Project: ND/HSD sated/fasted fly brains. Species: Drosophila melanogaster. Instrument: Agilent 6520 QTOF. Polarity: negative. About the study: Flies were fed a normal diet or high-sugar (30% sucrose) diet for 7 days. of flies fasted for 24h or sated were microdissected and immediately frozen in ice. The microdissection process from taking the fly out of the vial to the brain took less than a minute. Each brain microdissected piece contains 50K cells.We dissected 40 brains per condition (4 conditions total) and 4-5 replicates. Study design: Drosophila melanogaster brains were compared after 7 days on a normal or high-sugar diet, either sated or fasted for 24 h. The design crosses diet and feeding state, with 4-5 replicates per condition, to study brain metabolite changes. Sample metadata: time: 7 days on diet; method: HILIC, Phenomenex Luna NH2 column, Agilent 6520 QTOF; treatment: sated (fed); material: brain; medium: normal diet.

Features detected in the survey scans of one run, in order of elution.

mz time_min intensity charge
371.869 20.87 6.8e2 -
293.892 20.89 1.7e3 -
261.074 20.89 1.5e3 -
134.973 20.89 1.1e3 -
390.868 20.89 8.2e2 -
176.930 20.90 1.1e3 -
473.225 20.94 8.4e2 -
362.122 20.97 1.1e3 -
388.174 20.97 8.9e2 -
425.018 21.00 2.2e3 1
369.022 21.00 1.6e3 -
384.995 21.00 1.0e3 -
260.919 21.00 9.3e2 -
360.142 21.00 8.8e2 -
314.893 21.00 6.8e2 -
358.884 21.00 6.7e2 -
580.972 21.02 1.4e3 1
374.156 21.02 1.2e3 -
384.999 21.02 9.9e2 -
407.000 21.02 8.4e2 -
364.886 21.07 6.7e2 -
372.863 21.09 1.0e3 -
956.976 21.09 8.8e2 -
259.919 21.09 8.7e2 -
330.905 21.09 8.7e2 -
1030.014 21.09 8.2e2 -
260.916 21.09 7.4e2 -
257.928 21.10 1.3e3 -
228.050 21.10 1.1e3 -
430.835 21.10 1.1e3 -
247.061 21.10 9.5e2 -
176.979 21.10 6.9e2 -
257.924 21.12 1.5e3 -
150.938 21.12 9.6e2 -
439.875 21.12 8.3e2 -
134.971 21.12 7.9e2 -
248.971 21.12 7.3e2 -
518.848 21.14 1.6e3 -
202.073 21.14 1.2e3 -
552.817 21.14 1.0e3 -
